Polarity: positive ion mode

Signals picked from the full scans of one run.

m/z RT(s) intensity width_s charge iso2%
186.952 7 2.9e1 5 - -
158.963 8 6.9e1 7 - -
145.937 9 2.8e1 6 - -
142.968 10 1.6e1 4 - -
158.002 13 2.1e1 8 - -
186.951 15 2.3e1 7 - -
102.016 17 1.9e1 2 - -
118.944 17 1.3e1 5 - -
117.938 19 2.6e1 11 - -
143.963 20 2.9e1 5 - -
117.941 23 2.3e1 6 - -
143.960 24 2.2e1 3 1 -
112.961 26 1.5e1 7 - -
158.004 26 1.8e1 3 - -
143.960 29 2.5e1 5 - -
142.961 29 1.4e1 7 - -
158.964 29 7.1e1 5 - -
117.939 30 2.6e1 5 - -
107.955 35 1.3e1 3 - -
158.003 36 2.4e1 8 - -
139.964 36 1.5e1 13 - -
158.961 37 6.3e1 8 - -
128.956 38 3.0e1 4 - -
117.940 38 1.8e1 5 - -
113.968 40 4.6e1 11 - -
146.169 41 3.7e1 4 - -
411.896 42 4.7e1 2 - -
298.925 42 3.5e1 4 - -
901.711 42 3.3e1 4 - -
123.043 42 3.1e1 2 - -
506.696 42 1.5e1 4 - -
410.899 43 8.0e1 4 - -
269.940 43 7.4e1 3 - -
481.819 43 7.0e1 3 - -
557.815 43 6.3e1 4 - -
524.864 43 6.2e1 4 - -
610.836 43 5.5e1 4 - -
301.884 43 5.4e1 3 - -
786.721 43 5.4e1 4 - -
117.949 43 5.3e1 6 - -
412.890 43 5.2e1 4 - -
100.028 43 4.4e1 4 - -
472.799 43 4.2e1 3 - -
584.842 43 3.5e1 3 - -
116.991 43 3.5e1 4 - -
899.704 43 3.2e1 2 - -
110.681 43 3.2e1 4 - -
329.871 43 2.7e1 4 - -
145.941 43 2.6e1 4 - -
500.857 43 2.6e1 3 - -
110.266 43 2.0e1 3 - -
156.013 43 1.8e1 4 - -
302.878 43 1.6e1 4 - -
285.884 43 7.6e1 3 - -
270.936 43 7.2e1 4 - -
327.877 43 6.6e1 4 - -
483.820 43 6.3e1 3 - -
526.865 43 5.8e1 3 - -
100.032 43 5.4e1 4 - -
443.850 43 4.8e1 4 - -
645.788 43 4.8e1 3 - -
265.923 43 3.2e1 3 - -
398.806 44 4.1e1 4 - -
482.824 44 3.8e1 4 - -
133.003 44 3.5e1 4 - -
898.714 44 1.9e1 4 - -
115.992 44 3.0e1 3 - -
233.922 44 2.3e1 4 - -
151.953 44 1.5e1 4 - -
358.814 47 8.0e1 3 - -
296.057 50 6.2e1 3 - -
187.028 50 4.7e1 4 - -
105.114 50 8.1e1 3 - -
310.809 51 7.5e1 5 - -
348.755 51 6.8e1 4 - -
131.057 51 6.3e1 4 - -
120.068 51 5.3e1 3 - -
458.861 51 2.4e1 4 - -
166.916 53 2.9e1 3 - -
564.174 53 6.6e1 2 - -
120.070 55 3.3e1 6 - -
527.120 55 8.1e1 2 - -
115.046 55 3.0e1 4 - -
163.059 56 7.7e1 3 - -
677.129 56 6.7e1 2 - -
696.162 56 6.3e1 3 - -
187.105 56 4.6e1 3 - -
448.141 56 4.3e1 2 - -
264.014 56 8.0e1 2 - -
1409.292 56 5.8e1 3 - -
493.113 56 2.7e1 2 - -
461.180 57 7.3e1 2 - -
576.059 57 5.3e1 4 - -
385.065 57 4.5e1 2 - -
451.021 57 4.2e1 3 - -
558.048 57 4.0e1 4 - -
382.549 57 4.0e1 3 - -
631.091 57 3.6e1 3 - -
229.145 57 7.6e1 2 - -
454.991 57 7.0e1 5 - -
396.015 57 5.8e1 15 - -
776.046 57 5.8e1 4 - -
694.982 57 4.2e1 3 - -
275.988 57 2.9e1 3 - -
585.063 58 6.7e1 3 - -
965.103 58 3.7e1 4 - -
157.012 59 2.5e1 2 - -
125.026 59 2.1e1 4 - -
518.974 59 3.7e1 5 - -
113.026 59 1.9e1 4 - -
798.056 60 2.2e1 5 - -
222.936 60 4.4e1 4 - -
210.940 60 3.0e1 5 - -
553.021 60 2.4e1 8 - -
219.023 61 2.2e1 5 - -
499.078 61 3.0e1 8 - -
448.144 61 1.4e1 5 - -
531.032 62 2.4e1 7 - -
145.046 62 1.6e1 15 - -
175.118 62 1.4e1 4 - -
601.010 62 1.5e1 3 - -
490.138 63 5.0e1 5 - -
127.042 63 3.8e1 5 - -
165.056 63 3.3e1 11 - -
115.045 63 2.3e1 4 - -
397.008 63 2.1e1 3 - -
134.049 63 5.7e1 5 - -
494.979 63 3.6e1 8 - -
739.101 63 2.5e1 4 - -
105.113 63 1.9e1 7 - -
264.014 64 4.6e1 8 - -
275.979 64 3.5e1 4 - -
102.062 64 2.0e1 4 - -
543.103 65 1.9e1 4 - -
264.007 65 2.8e1 9 - -
138.057 66 2.2e1 8 - -
247.034 66 5.3e1 8 - -
205.947 66 1.7e1 7 - -
531.017 67 2.2e1 7 - -
189.033 67 2.7e1 10 - -
277.962 68 4.5e1 6 - -
134.046 68 2.8e1 11 - -
175.120 68 1.4e1 4 - -
115.041 70 2.2e1 14 - -
143.037 70 1.5e1 5 - -
210.939 70 1.4e1 6 - -
230.987 70 3.3e1 8 - -
335.956 70 1.3e1 3 - -
543.092 73 6.7e1 5 - -
133.031 73 1.4e1 2 - -
147.076 73 5.3e1 7 - -
230.984 73 3.2e1 13 - -
493.976 73 1.5e1 3 - -
130.055 74 5.6e1 5 - -
129.022 74 3.6e1 6 - -
589.024 75 1.9e1 6 - -
141.959 75 2.5e1 7 - -
150.063 75 2.1e1 8 - -
439.987 75 1.5e1 4 - -
139.002 76 2.6e1 8 - -
141.963 76 2.4e1 8 - -
588.008 76 1.7e1 3 - -
476.120 76 1.3e1 4 - -
383.052 76 6.1e1 3 - -
130.972 77 1.4e1 8 - -
277.091 77 5.9e1 3 - -
365.085 77 4.6e1 4 - -
247.040 77 3.7e1 3 - -
127.044 78 2.4e1 7 - -
145.054 78 1.5e1 7 - -
514.090 78 5.1e1 4 - -
152.057 79 7.8e1 4 - -
460.171 79 5.3e1 4 - -
189.037 79 4.1e1 6 - -
101.029 79 3.2e1 6 - -
146.094 80 8.0e1 2 - -
112.053 80 3.9e1 2 - -
386.004 80 3.7e1 4 - -
115.043 80 3.4e1 6 - -
279.025 80 1.8e1 3 - -
124.042 80 4.9e1 3 - -
439.995 80 1.4e1 4 - -
452.974 81 2.1e1 4 - -
393.949 81 2.0e1 4 - -
127.040 83 1.7e1 6 - -
141.961 84 2.9e1 6 - -
151.065 85 1.9e1 4 - -
104.058 86 4.9e1 4 - -
113.969 86 1.5e1 5 - -
308.077 87 2.4e1 5 - -
118.090 87 1.5e1 3 - -
247.032 87 1.3e1 5 - -
277.018 88 4.7e1 6 - -
134.044 88 1.6e1 3 - -
450.951 89 8.0e1 5 - -
141.020 89 7.7e1 5 - -
461.940 89 4.3e1 3 - -
123.010 89 3.6e1 3 - -
170.017 89 2.6e1 3 - -
601.029 89 1.4e1 5 - -
